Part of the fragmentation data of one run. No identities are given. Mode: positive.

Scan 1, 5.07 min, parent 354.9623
(104.0266,7) (104.1032,3) (105.0336,51) (106.0365,6) (120.0201,19) (121.0285,3) (131.0834,3) (138.0317,5) (143.0712,3) (149.0942,3) (151.9869,3) (166.0784,3) (168.9949,100) (169.9961,12) (170.9909,6) (187.0029,4) (194.0699,6) (195.0796,21) (197.0578,4) (199.0620,4) (219.1024,3) (247.1470,3) (274.9946,3) (282.9164,4) (293.2030,3) (305.1197,4) (314.1725,3) (337.2080,3)

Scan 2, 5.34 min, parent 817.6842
(157.1295,8) (167.0878,10) (171.1149,11) (173.0736,13) (174.1265,8) (184.0706,100) (184.1044,11) (199.1069,11) (210.1419,9) (212.1002,9) (230.1098,9) (242.1535,10) (250.1815,8) (251.1603,8) (281.1737,11) (311.2547,13) (362.0149,10) (367.1733,8) (369.3783,8) (443.0177,10) (443.2605,8) (451.2228,10) (453.1166,9) (456.1939,15) (462.2729,13) (531.1788,8) (534.9378,8) (543.3013,9) (545.9550,9) (557.1220,11) (562.9932,11) (645.1243,12) (679.2569,8) (681.2219,11) (689.8201,11) (733.0659,10)

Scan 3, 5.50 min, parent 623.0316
(101.0751,38) (119.0858,23) (136.0732,24) (177.1111,22) (217.0356,28) (256.0288,34) (279.1936,25) (293.1859,27) (319.2311,26) (323.2358,35) (337.1053,42) (339.2918,26) (343.1732,25) (343.2726,28) (355.0623,23) (362.9987,30) (365.1331,23) (380.9093,27) (387.1618,30) (387.2165,22) (411.9783,26) (414.2773,34) (432.1765,25) (437.1832,65) (473.1608,23) (477.9895,34) (496.1185,28) (497.0133,23) (510.2000,23) (522.8864,24) (540.0033,56) (540.0623,23) (560.0157,23) (575.0800,24) (576.2247,23) (623.0250,100)

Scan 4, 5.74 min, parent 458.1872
(69.0947,7) (119.0859,7) (135.0798,7) (137.1746,8) (146.9851,8) (163.0754,8) (171.0371,9) (175.0274,7) (209.0022,7) (218.1295,9) (221.0251,6) (243.1072,8) (253.1046,8) (254.1050,7) (258.2188,7) (263.2551,7) (271.0268,7) (283.1906,7) (287.1551,7) (319.1933,62) (320.1964,18) (334.0795,7) (337.2019,100) (338.2037,12) (341.2097,8) (341.2427,9) (351.1813,6) (355.2140,24) (357.2271,7) (375.9480,7) (387.3536,8) (409.1629,7) (416.0678,7) (425.2167,10) (428.3666,9) (440.1269,9)

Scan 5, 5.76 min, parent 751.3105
(125.0016,6) (146.0900,6) (167.1135,5) (184.0742,6) (185.1286,6) (186.0873,7) (216.0996,6) (245.1603,6) (298.1732,5) (299.2349,5) (303.2267,5) (322.1112,6) (335.2142,6) (337.1059,13) (337.1569,7) (338.1176,7) (338.1947,11) (339.1117,5) (339.1931,8) (366.1227,6) (366.8191,5) (387.2794,5) (423.2596,6) (432.2264,6) (437.1925,100) (437.2511,6) (438.1953,29) (439.1868,12) (440.2146,5) (441.6840,6) (445.0326,6) (478.9367,6) (480.7644,5) (510.2902,10) (535.0435,8) (680.4023,6)

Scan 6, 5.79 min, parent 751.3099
(184.0726,14) (205.0893,9) (236.1773,13) (263.1262,10) (265.1778,10) (265.2685,10) (296.8566,14) (315.1916,11) (335.2198,9) (337.1010,25) (337.1570,14) (338.1922,22) (339.2042,12) (365.2560,11) (373.2203,10) (388.0466,9) (389.2183,11) (407.1790,10) (415.2047,10) (426.0166,11) (437.1925,100) (437.2618,16) (438.1966,34) (439.1966,19) (439.2517,12) (442.3067,10) (469.3176,10) (472.1426,11) (486.1625,12) (516.2576,9) (520.0042,10) (536.2674,10) (538.8069,9) (619.1014,11) (626.7869,10) (671.3635,10)

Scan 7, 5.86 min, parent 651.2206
(117.0685,9) (162.0717,9) (164.9261,10) (211.1575,9) (261.1340,12) (265.2717,11) (282.2647,13) (291.1575,10) (293.2065,10) (319.1497,10) (321.2377,10) (327.2693,9) (334.1668,9) (336.2268,11) (337.1031,100) (337.1533,17) (337.2373,9) (338.1085,16) (339.1602,11) (343.9841,11) (347.1955,11) (351.2522,11) (404.8282,9) (406.2690,9) (409.1837,16) (425.1472,9) (427.1621,9) (437.1979,9) (437.2458,9) (438.1839,9) (517.1749,14) (520.2581,10) (534.3265,13) (550.2693,10) (556.1934,9) (559.2637,10)

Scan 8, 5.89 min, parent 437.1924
(119.0859,7) (120.0989,6) (130.0635,5) (151.0399,7) (151.9819,5) (165.0946,5) (168.0347,6) (184.0781,5) (187.0974,5) (189.0712,6) (210.8917,6) (226.8884,5) (248.2482,5) (259.0861,6) (265.9973,9) (275.1330,7) (303.1215,21) (304.1211,6) (305.1196,6) (306.9453,6) (313.0669,5) (318.9755,5) (323.1680,6) (337.1117,5) (341.2280,9) (342.2091,6) (343.1107,7) (356.3334,7) (371.1875,5) (405.1716,5) (409.1468,5) (413.1534,7) (414.3139,7) (426.0984,6) (435.3315,5) (437.1912,100)

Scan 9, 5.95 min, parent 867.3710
(187.0784,4) (269.2722,3) (273.1319,3) (313.2752,3) (405.1877,3) (437.1898,5) (450.4503,3) (451.8141,4) (453.1658,100) (454.1672,24) (455.1666,16) (455.2898,3) (552.1640,4) (678.9148,5)

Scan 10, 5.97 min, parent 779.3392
(117.0878,8) (131.0834,6) (137.1327,7) (169.1084,8) (184.0688,7) (264.2657,6) (314.2746,9) (320.8422,8) (323.1752,8) (337.2299,7) (337.9312,7) (346.2552,7) (360.9149,7) (365.1302,41) (366.1390,15) (423.0506,7) (437.1918,100) (438.1956,37) (439.1959,16) (470.2481,7) (473.1884,7) (493.3023,9) (496.7920,7) (502.2969,8) (507.2187,8) (520.0041,7) (564.6971,9) (577.1654,6) (586.3232,6) (638.8181,8) (643.1615,8) (660.4523,6) (687.4465,7) (698.3829,6) (719.5172,13) (721.2672,7)

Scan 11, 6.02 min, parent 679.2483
(119.0881,8) (122.0631,8) (124.1097,9) (133.0847,7) (163.0703,7) (165.0921,7) (172.1230,10) (184.0737,15) (245.2256,7) (247.0782,9) (261.1050,6) (292.2439,9) (294.0307,8) (307.2589,8) (319.3023,7) (325.2620,7) (326.2127,8) (337.1037,21) (338.1074,18) (339.2956,6) (347.0991,9) (353.9771,7) (363.1655,7) (364.2535,7) (365.1348,100) (366.1416,11) (368.2672,9) (369.1642,6) (409.1870,7) (437.1908,12) (437.2623,7) (438.1833,6) (467.3729,8) (475.2273,8) (536.4789,7) (677.3593,8)

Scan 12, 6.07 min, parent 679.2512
(155.0286,8) (177.1113,6) (184.0714,7) (219.1025,9) (238.1611,7) (262.1083,7) (268.2621,9) (311.1391,7) (312.1919,7) (314.1620,7) (321.2520,7) (337.0439,6) (337.1020,51) (337.9021,12) (338.1094,19) (350.8835,9) (353.2259,9) (357.1947,7) (365.1347,100) (365.2104,8) (365.2371,9) (366.1334,24) (366.2863,7) (368.3781,7) (379.1558,9) (415.2170,10) (437.1875,13) (438.2167,8) (449.1604,7) (457.0181,8) (466.1663,7) (470.8737,7) (552.1503,7) (593.1689,6) (609.1946,7) (677.4243,8)

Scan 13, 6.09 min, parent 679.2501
(173.0868,5) (179.1782,5) (249.1921,5) (253.1934,4) (262.8781,6) (273.0795,5) (279.1607,6) (285.1444,6) (293.1760,5) (311.3496,6) (312.1252,5) (323.1861,4) (324.2556,5) (335.2147,5) (337.1022,29) (338.1088,16) (338.1434,6) (339.2891,5) (343.2878,4) (363.1771,5) (364.1779,6) (364.6865,5) (365.1357,100) (366.1399,16) (378.2258,4) (393.6588,5) (409.1592,5) (438.1901,7) (458.9496,5) (498.2556,10) (503.8489,5) (522.1781,6) (527.2690,4) (527.3694,5) (621.3047,5) (677.3961,5)

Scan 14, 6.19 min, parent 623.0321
(102.0587,34) (126.0527,24) (140.1520,25) (157.1195,28) (163.0753,25) (169.0954,24) (185.1393,24) (199.1516,29) (237.9983,31) (254.0288,30) (262.0855,30) (264.2655,26) (306.2178,25) (308.2317,25) (311.1328,27) (320.2441,24) (322.2787,23) (323.2501,28) (337.1086,89) (337.2224,25) (338.1038,35) (339.2502,41) (344.1424,31) (355.2234,24) (379.1964,24) (407.4034,31) (415.9825,29) (437.1843,34) (448.7935,27) (455.9771,24) (464.2921,28) (505.1923,24) (540.0121,51) (589.5620,24) (621.3734,32) (623.0311,100)

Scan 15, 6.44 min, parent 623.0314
(113.0576,19) (187.1109,21) (226.9033,19) (226.9722,20) (251.1695,24) (257.2102,21) (265.0092,25) (280.0711,18) (306.1620,19) (308.2246,20) (309.1991,20) (321.2373,20) (328.1434,24) (337.1148,19) (341.1580,19) (346.2105,20) (347.1396,21) (365.1317,85) (366.1389,42) (367.1538,19) (381.2972,36) (393.9778,19) (413.9788,25) (414.0223,20) (443.2537,19) (475.2063,45) (477.9835,28) (539.7804,24) (540.0062,43) (546.1402,25) (558.0180,34) (579.3400,21) (620.3776,23) (621.3881,19) (621.4227,34) (623.0284,100)

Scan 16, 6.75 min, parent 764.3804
(164.9236,3) (184.0728,25) (185.0720,5) (205.0979,3) (245.0795,3) (270.1244,3) (345.2278,3) (363.2490,3) (365.1347,16) (366.1356,6) (379.1773,3) (384.2886,3) (421.2316,100) (421.3234,4) (422.2343,31) (423.2385,8) (424.2447,4) (425.2087,3) (463.1153,3) (467.3946,3) (599.5525,4)

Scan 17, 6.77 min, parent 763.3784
(98.9857,3) (131.0653,3) (184.0726,70) (184.1092,4) (185.0753,12) (186.0775,4) (303.0124,4) (321.1383,4) (335.2545,3) (351.1965,4) (365.1351,24) (366.1460,9) (369.9442,4) (419.1856,7) (419.2548,4) (420.1718,4) (420.8178,3) (421.1760,4) (421.2309,100) (422.2324,11) (422.8388,3) (425.1392,3) (465.0874,3) (482.3264,4) (515.3775,3) (709.6127,4) (761.5818,3)

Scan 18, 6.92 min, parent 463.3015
(99.0472,7) (108.0895,8) (109.1066,8) (117.0426,7) (129.1357,6) (138.8678,7) (139.1092,7) (146.1092,7) (155.0805,7) (156.0758,8) (173.1312,7) (181.0723,8) (184.0760,13) (185.0529,8) (187.0322,8) (198.9245,7) (235.0513,8) (241.0504,8) (243.0514,8) (243.0948,7) (255.1867,10) (277.1547,7) (301.2602,7) (323.3110,6) (340.2336,8) (345.1759,8) (356.2547,7) (365.1267,7) (384.2885,8) (387.2128,7) (391.3821,7) (391.7047,10) (400.9811,9) (417.3620,9) (434.2248,11) (463.3037,100)

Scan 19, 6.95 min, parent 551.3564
(121.0572,9) (121.1053,9) (169.1369,9) (178.0013,8) (184.0750,15) (219.1319,9) (234.1501,8) (244.2555,8) (256.2983,9) (258.2733,8) (260.0462,9) (266.9840,9) (279.1574,8) (285.3089,8) (286.3104,8) (295.2354,8) (297.0519,10) (297.2335,8) (298.3587,10) (300.2502,8) (301.1398,17) (313.2149,9) (321.2520,8) (331.1684,8) (337.2629,8) (339.2372,8) (341.2062,10) (341.3678,8) (359.0406,11) (360.0244,8) (411.3898,10) (416.7699,9) (428.3134,10) (470.3820,8) (478.3419,9) (551.3572,100)

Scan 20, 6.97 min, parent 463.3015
(111.0483,5) (112.0877,6) (122.0962,5) (128.1370,6) (144.0478,7) (150.1107,5) (156.0784,6) (173.1294,5) (184.0691,5) (209.0916,6) (211.1461,5) (215.0829,5) (226.2155,6) (227.2002,5) (236.1561,5) (252.1507,5) (264.2692,5) (265.2557,6) (269.2562,5) (292.3020,5) (294.1333,5) (297.2371,8) (314.7367,7) (324.6854,5) (328.2845,5) (337.1650,5) (340.2523,5) (341.2321,5) (347.0106,5) (365.1461,6) (397.1890,5) (405.2362,5) (407.2435,7) (421.7971,5) (431.3222,5) (463.3025,100)

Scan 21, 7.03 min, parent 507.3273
(100.0783,3) (105.0687,2) (116.1090,2) (119.0835,2) (120.0858,3) (145.9964,2) (155.0097,4) (164.0053,4) (165.1150,2) (184.0726,2) (184.0988,3) (195.0006,4) (205.0778,2) (217.1147,2) (249.1479,2) (270.1830,3) (278.1815,2) (336.3177,2) (338.2966,2) (341.3029,4) (342.3072,5) (343.3124,3) (353.0836,3) (363.0631,2) (364.2876,3) (367.3260,4) (380.2385,2) (381.2988,2) (389.3318,2) (443.2497,6) (444.2492,2) (461.2642,14) (462.2646,18) (478.3264,2) (492.5430,2) (507.3290,100)

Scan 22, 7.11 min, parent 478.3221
(104.1051,4) (105.0748,4) (115.9997,4) (123.1151,4) (141.0713,3) (152.0358,4) (160.1087,4) (162.1197,3) (165.0307,3) (173.0238,4) (181.1631,3) (210.0922,6) (224.0705,5) (231.0998,4) (239.1712,4) (264.2687,4) (288.2643,4) (293.1450,4) (315.2407,4) (323.2357,3) (329.2078,4) (330.7992,4) (341.2083,4) (341.3013,8) (355.2234,4) (364.2913,4) (388.3831,3) (393.1970,5) (396.3014,4) (398.1159,3) (414.1761,6) (423.2920,4) (441.2993,3) (449.2779,5) (476.2427,7) (478.3205,100)

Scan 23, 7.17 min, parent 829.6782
(104.1092,7) (125.0005,7) (126.0505,8) (127.0367,7) (138.0538,8) (162.0742,8) (183.1324,10) (184.0720,100) (185.0760,15) (186.0769,11) (194.2394,6) (204.0888,9) (233.0896,6) (264.2592,8) (298.1697,9) (337.2773,7) (363.1465,9) (395.2931,8) (412.7899,8) (413.2787,7) (437.2166,10) (457.1368,7) (466.3420,8) (474.2354,8) (487.1666,8) (489.1079,6) (506.3835,7) (513.2131,9) (531.9073,10) (562.3375,7) (628.5972,11) (638.3860,7) (638.6171,6) (647.6150,6) (766.5786,9) (829.6792,13)

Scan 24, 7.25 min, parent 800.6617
(104.1092,3) (177.1085,4) (184.0724,100) (185.0769,4) (186.0791,3) (204.0872,3) (247.2368,3) (264.2661,19) (265.2726,11) (282.2741,3) (399.2514,4) (431.2639,3) (591.5977,4) (602.5768,14) (603.5955,5) (604.5980,4) (620.5980,9) (621.5956,4) (659.6147,4) (660.5749,3)

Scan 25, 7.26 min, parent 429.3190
(98.0957,16) (109.1024,21) (111.0838,33) (116.0554,17) (122.0855,17) (132.0479,22) (132.0890,16) (133.0663,15) (133.0984,17) (143.1041,15) (172.1438,15) (174.1186,18) (174.1478,22) (183.0329,18) (200.0082,15) (231.1331,15) (242.2184,27) (244.1684,18) (245.2101,17) (252.1378,23) (253.1426,21) (269.2559,16) (283.0869,17) (312.1110,23) (313.1997,15) (317.1603,18) (324.3268,26) (335.1814,17) (350.2750,16) (354.3155,21) (355.2311,15) (374.8156,17) (395.3643,18) (395.4196,20) (410.3043,26) (429.3183,100)

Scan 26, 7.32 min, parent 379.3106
(135.0803,8) (137.0582,6) (142.9689,8) (154.0671,8) (167.0775,7) (174.9984,6) (176.9472,5) (181.1257,5) (182.0832,13) (184.0806,13) (185.0880,10) (187.0403,7) (224.0646,6) (225.0894,6) (243.2187,7) (264.2718,10) (269.2232,8) (279.1870,5) (281.1069,5) (301.1394,5) (311.1949,5) (316.9408,6) (329.1995,6) (331.2224,7) (337.2165,9) (339.1417,8) (340.2625,7) (352.3109,6) (355.2088,5) (355.9545,6) (357.2458,5) (359.1919,7) (359.3342,7) (361.3644,6) (377.3715,6) (379.3131,100)

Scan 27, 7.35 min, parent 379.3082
(111.0796,7) (114.0682,6) (123.1174,12) (124.9949,8) (135.1196,7) (137.0257,6) (139.0857,9) (145.1017,7) (168.8629,5) (176.0677,7) (182.0815,7) (183.0792,6) (184.0724,11) (189.1231,7) (195.0893,11) (208.2098,8) (219.0994,7) (220.1777,6) (228.0337,8) (233.1169,7) (258.2763,6) (262.1500,6) (264.2647,11) (295.1942,7) (309.1259,6) (313.2076,15) (314.0984,6) (314.2111,8) (333.2879,7) (341.1754,9) (344.0540,6) (362.3439,6) (362.3817,7) (372.9206,7) (373.2317,5) (379.3081,100)

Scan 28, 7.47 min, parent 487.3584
(109.1024,8) (125.0015,6) (133.0594,7) (151.1401,7) (156.0971,7) (176.0704,7) (180.0919,7) (185.1042,7) (201.1315,6) (203.0900,6) (216.0467,6) (226.1226,7) (236.0214,6) (244.1653,7) (254.0701,6) (258.2699,7) (266.1141,6) (285.0871,6) (308.9861,7) (309.0665,7) (312.1355,7) (325.1544,6) (328.2769,7) (337.1987,7) (342.2055,6) (343.2802,7) (356.1121,6) (384.6938,11) (390.2817,7) (393.1893,8) (418.2197,7) (466.4383,8) (467.4588,6) (484.3757,7) (485.3694,9) (487.3614,100)

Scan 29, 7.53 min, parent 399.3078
(97.1013,18) (114.0894,10) (115.0106,10) (122.0587,13) (125.0015,11) (128.0738,12) (143.0877,11) (153.0891,10) (157.0024,10) (167.0414,10) (177.1587,16) (184.0742,13) (187.1490,11) (198.9652,10) (224.1003,13) (234.1195,12) (242.0637,12) (252.2703,10) (260.1453,10) (264.1492,10) (264.2671,19) (265.2650,10) (275.0670,11) (296.2878,12) (310.3083,11) (313.1914,10) (325.3120,11) (337.1999,14) (343.2017,10) (358.1443,10) (359.1911,16) (380.3796,18) (380.4031,15) (381.3920,11) (383.3402,12) (399.3049,100)

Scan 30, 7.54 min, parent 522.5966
(104.1071,13) (121.1074,14) (123.1151,22) (164.9198,24) (176.0782,11) (177.0852,10) (184.0734,42) (194.0233,13) (214.1606,13) (215.0488,11) (220.9954,12) (222.0280,14) (223.1965,10) (224.1330,10) (238.1670,10) (245.1944,13) (251.0971,10) (258.0367,11) (286.3101,12) (296.1991,17) (315.2584,10) (321.2303,12) (329.1713,12) (331.2099,16) (337.2151,11) (350.2355,10) (360.8997,14) (372.2654,15) (392.2279,10) (401.3154,13) (425.3943,10) (426.3158,12) (426.3957,10) (461.2986,11) (520.3756,10) (522.5966,100)

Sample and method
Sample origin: Homo sapiens
Instrument: maXis
Clinical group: cystic fibrosis
Material: cystic fibrosis sputum
Dose: pH 8
Treatment: culture in medium at set pH
Data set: WinCF pH Experiment Dec 2015
Tags: Cystic Fibrosis
Repository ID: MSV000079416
